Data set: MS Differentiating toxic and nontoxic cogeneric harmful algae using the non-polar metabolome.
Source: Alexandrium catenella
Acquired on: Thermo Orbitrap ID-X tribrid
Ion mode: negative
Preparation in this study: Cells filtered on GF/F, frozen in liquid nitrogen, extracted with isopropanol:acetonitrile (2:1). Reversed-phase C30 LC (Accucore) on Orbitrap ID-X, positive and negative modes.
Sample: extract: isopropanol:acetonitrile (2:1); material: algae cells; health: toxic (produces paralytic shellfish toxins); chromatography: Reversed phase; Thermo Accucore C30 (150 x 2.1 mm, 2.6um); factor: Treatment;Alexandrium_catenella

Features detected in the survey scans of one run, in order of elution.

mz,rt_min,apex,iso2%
917.652,6.88,1.9e5,-
1129.760,6.88,1.6e5,-
1222.857,6.88,2.3e5,34
1006.757,6.88,1.8e5,23
926.723,6.88,9.8e4,-
882.704,6.88,9.0e4,-
931.667,6.89,1.2e5,-
1191.783,6.89,1.1e5,-
1415.996,6.89,9.3e4,-
1030.735,6.89,7.0e4,-
1077.762,6.90,4.0e5,-
1003.713,6.90,3.6e5,23
1106.789,6.90,9.9e4,-
1103.778,6.90,9.7e4,-
905.725,6.91,9.9e4,-
997.735,6.91,7.2e4,-
853.693,6.92,1.6e5,-
1278.845,6.92,1.3e5,-
728.641,6.93,1.8e5,-
1691.424,6.93,1.5e5,-
1051.804,6.93,1.0e5,-
1083.765,6.93,7.4e4,-
1205.825,6.93,7.4e4,-
1304.861,6.94,2.3e5,41
869.559,6.94,1.3e5,-
1190.866,6.94,9.9e4,-
1031.745,6.94,8.5e4,-
336.993,6.94,7.0e4,-
927.694,6.95,1.5e5,-
1435.853,6.95,1.1e5,-
405.071,6.95,9.5e4,-
1059.820,6.95,9.3e4,-
262.995,6.95,7.4e4,-
213.015,6.95,7.3e4,-
627.028,6.95,7.2e4,-
593.082,6.96,1.0e5,-
479.091,6.96,9.5e4,-
241.011,6.96,8.6e4,-
351.008,6.96,8.0e4,-
257.052,6.97,1.0e5,-
884.720,6.98,1.6e5,-
867.673,6.98,9.0e4,-
351.008,6.98,8.4e4,-
1003.746,6.99,1.0e5,-
1431.949,6.99,9.2e4,-
1314.993,6.99,8.1e4,-
248.961,7.00,3.6e5,-
893.688,7.00,1.8e5,-
1073.836,7.00,1.6e5,-
226.995,7.00,8.1e4,-
1537.901,7.01,2.0e5,49
1765.443,7.01,1.2e5,-
338.988,7.01,7.7e4,-
767.599,7.01,7.7e4,-
218.989,7.01,8.9e4,-
1029.762,7.01,7.5e4,-
993.762,7.02,2.9e5,22
919.668,7.02,2.3e5,-
1054.785,7.02,1.4e5,-
967.746,7.02,1.4e5,-
259.002,7.02,1.2e5,-
1121.750,7.03,1.7e5,48
665.620,7.03,1.1e5,-
1185.784,7.04,2.6e5,42
945.683,7.04,2.5e5,20
748.403,7.04,1.2e5,-
981.741,7.04,1.1e5,-
1244.951,7.04,1.0e5,-
1379.896,7.05,1.7e5,40
975.751,7.05,1.6e5,-
399.009,7.05,7.4e4,-
1696.152,7.06,8.6e4,85
1197.898,7.06,8.1e4,-
1147.765,7.07,4.3e5,36
1840.463,7.07,1.7e5,107
1173.781,7.07,9.2e4,-
1839.460,7.07,8.2e4,-
1231.841,7.08,2.7e5,39
953.730,7.08,1.3e5,-
1273.812,7.08,1.1e5,-
1437.869,7.08,9.4e4,-
831.636,7.09,1.6e5,-
954.754,7.09,8.1e4,-
1596.119,7.10,3.1e5,61
958.751,7.10,1.5e5,31
1290.935,7.10,1.1e5,-
1215.888,7.10,9.4e4,-
979.746,7.11,2.2e5,20
1259.851,7.11,1.1e5,45
368.999,7.11,8.7e4,-
609.594,7.13,4.2e5,-
933.756,7.13,1.3e5,-
401.005,7.13,8.1e4,-
1355.896,7.14,4.0e5,49
1060.804,7.14,1.5e5,-
1107.788,7.14,9.0e4,-
1343.024,7.14,9.5e4,49
1913.481,7.14,8.0e4,-
1037.780,7.15,3.1e5,23
913.657,7.16,2.1e5,22
351.008,7.16,8.5e4,-
397.889,7.16,7.4e4,-
180.973,7.17,1.9e5,-
257.052,7.17,1.8e5,-
437.043,7.17,8.0e4,-
955.725,7.19,1.5e5,-
1007.756,7.21,2.1e5,22
316.948,7.21,1.3e5,-
811.464,7.21,1.1e5,-
844.594,7.21,1.0e5,-
1381.911,7.21,9.4e4,-
1988.498,7.22,9.6e4,-
956.728,7.22,7.2e4,-
922.402,7.23,1.7e5,-
158.975,7.23,1.7e5,-
1041.720,7.23,9.0e4,-
1465.901,7.24,2.9e5,46
1431.928,7.24,8.4e4,-
226.995,7.25,8.7e4,-
1386.944,7.27,7.2e4,-
1624.151,7.27,4.0e5,50
593.082,7.27,1.2e5,-
1433.943,7.29,2.1e5,48
1068.739,7.32,7.4e4,-
1461.025,7.32,7.0e4,-
1383.928,7.33,2.9e5,42
1139.799,7.33,1.6e5,28
368.999,7.34,8.9e4,-
1062.820,7.35,2.6e5,26
1371.055,7.35,1.3e5,41
941.688,7.35,8.5e4,-
935.757,7.38,7.6e4,-
1409.943,7.39,1.3e5,57
1570.077,7.39,9.6e4,47
1039.796,7.40,1.1e5,-
1213.866,7.40,1.3e5,-
1187.851,7.40,8.0e4,-
1688.117,7.40,7.4e4,-
1449.103,7.41,8.8e4,49
1554.966,7.41,7.7e4,-
231.932,7.44,2.0e5,-
967.704,7.44,2.0e5,31
1588.086,7.49,1.6e5,69
1569.980,7.49,1.3e5,50
1453.932,7.50,2.5e5,48
1411.959,7.50,2.1e5,47
880.741,7.53,7.4e4,-
1635.167,7.53,9.0e4,70
1488.054,7.54,1.6e5,59
158.975,7.54,1.1e5,-
950.433,7.54,7.7e4,-
383.014,7.58,7.3e4,-
1598.109,7.59,1.1e5,42
1399.966,7.61,8.5e4,-
351.008,7.64,9.0e4,-
1435.992,7.65,8.8e4,63
995.735,7.66,1.5e5,29
969.719,7.66,1.1e5,-
1477.133,7.66,9.3e4,61
593.082,7.66,7.1e4,-
1616.116,7.69,3.0e5,51
1502.069,7.70,1.3e5,42
995.735,7.76,2.8e5,28
437.043,7.76,1.1e5,-
317.018,7.76,7.3e4,-
1021.751,7.77,1.8e5,33
303.057,7.77,1.0e5,-
351.008,7.78,8.3e4,-
1516.085,7.80,8.3e4,55
351.008,7.80,7.6e4,-
356.998,7.82,7.3e4,-
401.005,7.82,7.3e4,-
1427.998,7.84,2.6e5,39
384.935,7.84,1.1e5,-
158.975,7.85,8.3e4,-
452.923,7.85,8.1e4,-
844.595,7.88,9.4e4,-
351.008,7.88,7.6e4,-
363.024,7.90,8.6e4,-
921.719,7.91,2.6e5,28
257.052,7.94,3.1e5,-
303.057,7.94,1.1e5,-
895.704,7.94,1.0e5,-
747.609,7.96,3.7e5,26
419.032,7.98,1.2e5,-
748.616,7.99,1.2e5,-
452.923,8.00,1.1e5,-
383.014,8.00,9.4e4,-
695.032,8.00,7.7e4,-
367.019,8.00,7.4e4,-
551.034,8.01,9.9e4,-
593.082,8.04,8.4e4,-
401.005,8.04,7.5e4,-
451.002,8.05,9.5e4,-
533.006,8.05,8.9e4,-
1227.861,8.07,1.3e5,41
368.999,8.08,9.4e4,-
1456.029,8.12,2.0e5,49
615.045,8.12,9.0e4,-
547.022,8.13,9.3e4,-
180.973,8.15,3.7e5,-
479.091,8.15,1.4e5,-
515.052,8.15,7.3e4,-
305.023,8.18,8.4e4,-
1075.798,8.18,8.2e4,-
497.025,8.18,8.0e4,-
405.017,8.20,1.7e5,-
326.988,8.20,1.1e5,-
401.005,8.20,9.7e4,-
661.030,8.20,7.4e4,-
677.042,8.20,7.1e4,-
625.049,8.20,7.1e4,-
339.008,8.20,7.0e4,-
384.935,8.20,1.4e5,-
452.923,8.20,1.4e5,-
351.008,8.20,9.0e4,-
397.889,8.21,1.2e5,-
579.027,8.22,9.8e4,-
975.766,8.26,1.1e5,-
949.751,8.28,3.1e5,23
923.735,8.32,9.1e4,-
336.993,8.34,7.0e4,-
433.048,8.37,7.1e4,-
593.082,8.38,8.0e4,-
452.923,8.39,2.2e5,-
520.911,8.39,8.3e4,-
339.007,8.39,7.3e4,-
384.935,8.40,2.4e5,-
158.975,8.40,7.5e4,-
601.029,8.41,1.0e5,-
174.956,8.42,1.1e5,-
368.999,8.42,9.9e4,-
351.008,8.42,8.8e4,-
244.986,8.42,8.4e4,-
337.029,8.43,1.1e5,-
401.005,8.43,7.5e4,-
301.096,8.44,7.0e4,-
351.008,8.46,7.5e4,-
875.735,8.47,1.9e5,21
849.719,8.48,1.2e5,-
383.014,8.50,7.4e4,-
303.057,8.51,1.1e5,-
351.008,8.51,7.4e4,-
844.595,8.52,7.3e4,-
451.039,8.53,1.2e5,-
359.065,8.53,8.2e4,-
383.014,8.53,7.4e4,-
387.026,8.54,1.3e5,-
218.989,8.54,9.6e4,-
437.023,8.55,1.4e5,-
351.008,8.56,9.2e4,-
401.005,8.56,8.6e4,-
248.996,8.56,8.5e4,-
236.996,8.56,7.6e4,-
415.021,8.59,8.9e4,-
351.008,8.61,9.5e4,-
218.989,8.63,7.8e4,-
511.041,8.64,7.1e4,-
369.035,8.65,7.7e4,-
401.005,8.66,7.9e4,-
355.019,8.67,1.6e5,-
241.011,8.67,1.2e5,-
383.014,8.67,8.3e4,-
259.002,8.68,1.5e5,-
194.989,8.68,9.4e4,-
176.998,8.68,7.7e4,-
226.995,8.69,1.3e5,-
323.013,8.70,1.4e5,-
204.989,8.70,1.2e5,-
679.020,8.71,7.1e4,-
218.989,8.73,9.4e4,-
523.002,8.73,8.3e4,-
383.014,8.73,7.2e4,-
455.014,8.74,1.5e5,-
505.011,8.74,1.3e5,-
273.017,8.74,1.0e5,-
587.013,8.74,9.2e4,-
209.004,8.74,8.3e4,-
344.979,8.74,7.5e4,-
619.020,8.76,1.2e5,-
283.001,8.78,8.6e4,-
593.082,8.78,7.5e4,-
158.975,8.79,9.1e4,-
374.906,8.79,7.5e4,-
452.923,8.80,3.9e5,-
384.935,8.80,3.9e5,-
520.911,8.80,2.2e5,-
588.897,8.80,1.1e5,-
442.894,8.80,1.1e5,-
306.919,8.80,8.9e4,-
238.932,8.80,7.3e4,-
257.052,8.85,2.5e5,-
903.766,8.87,1.9e5,28
300.098,8.90,1.0e5,-
303.057,8.90,9.4e4,-
877.751,8.90,8.8e4,-
345.104,8.91,4.4e5,-
405.071,8.91,1.1e5,-
351.008,8.92,8.9e4,-
844.595,8.95,1.8e5,-
501.036,8.95,1.0e5,-
605.004,8.95,7.0e4,-
469.030,8.96,1.4e5,-
465.018,8.96,1.1e5,-
368.999,8.96,8.0e4,-
383.014,8.97,8.2e4,-
531.027,8.98,7.9e4,-
306.919,9.00,1.3e5,-
473.005,9.00,1.1e5,-
408.992,9.00,1.0e5,-
353.004,9.00,1.0e5,-
238.932,9.00,9.8e4,-
242.987,9.00,8.8e4,-
442.894,9.01,1.9e5,-
1665.958,9.01,1.7e5,-
519.027,9.01,1.2e5,-
549.018,9.01,8.7e4,-
336.993,9.01,7.1e4,-
312.992,9.01,7.0e4,-
449.023,9.01,9.4e4,-
633.036,9.01,9.0e4,-
529.031,9.01,8.2e4,-
520.911,9.03,4.0e5,-
588.897,9.03,3.1e5,-
499.021,9.03,7.9e4,-
646.856,9.03,7.7e4,-
724.873,9.03,7.6e4,-
659.051,9.03,7.6e4,-
194.989,9.06,9.1e4,-
401.005,9.06,7.7e4,-
651.026,9.08,8.1e4,-
1566.967,9.09,1.0e5,-
483.009,9.11,1.0e5,-
180.989,9.11,7.8e4,-
268.986,9.12,9.8e4,-
433.012,9.12,9.8e4,-
254.987,9.12,8.3e4,-
262.995,9.12,7.5e4,-
844.595,9.13,1.8e5,-
358.994,9.13,1.4e5,-
341.145,9.13,8.7e4,-
485.005,9.13,8.5e4,-
382.995,9.15,8.3e4,-
510.882,9.17,1.6e5,-
356.998,9.18,7.3e4,-
158.975,9.19,1.9e5,-
724.873,9.19,1.0e5,-
646.856,9.19,9.0e4,-
503.015,9.19,7.0e4,-
431.033,9.19,7.0e4,-
656.885,9.20,1.7e5,-
578.868,9.20,1.2e5,-
415.001,9.20,8.3e4,-
315.007,9.21,7.9e4,-
335.013,9.21,7.6e4,-
374.906,9.22,1.3e5,-
413.005,9.23,8.5e4,-
220.984,9.24,7.2e4,-
533.043,9.25,9.7e4,-
391.001,9.26,1.4e5,-
276.992,9.27,1.1e5,-
747.045,9.27,7.3e4,-
368.999,9.27,1.1e5,-
401.005,9.27,8.8e4,-
300.098,9.27,7.8e4,-
345.104,9.28,3.1e5,-
437.043,9.28,9.0e4,-
417.017,9.28,8.8e4,-
565.047,9.28,8.5e4,-
373.010,9.29,2.0e5,-
537.018,9.29,1.2e5,-
569.022,9.29,1.1e5,-
383.014,9.29,7.0e4,-
341.004,9.30,2.1e5,-
257.052,9.30,1.9e5,-
487.020,9.30,1.7e5,-
291.008,9.30,1.6e5,-
479.091,9.30,1.1e5,-
597.017,9.30,9.8e4,-
435.007,9.30,9.5e4,-
423.007,9.31,1.5e5,-
376.985,9.31,1.0e5,-
351.008,9.31,9.1e4,-
447.028,9.32,9.6e4,-
583.038,9.33,1.1e5,-
561.036,9.33,9.7e4,-
440.998,9.34,1.0e5,-
515.016,9.36,8.8e4,-
613.029,9.40,8.4e4,-
418.996,9.40,7.7e4,-
262.995,9.42,7.2e4,-
308.998,9.43,1.5e5,-
555.007,9.43,8.7e4,-
463.003,9.43,7.2e4,-
681.016,9.43,7.1e4,-
336.993,9.43,7.0e4,-
693.036,9.44,7.4e4,-
351.008,9.45,7.8e4,-
339.007,9.45,7.0e4,-
452.998,9.46,7.2e4,-
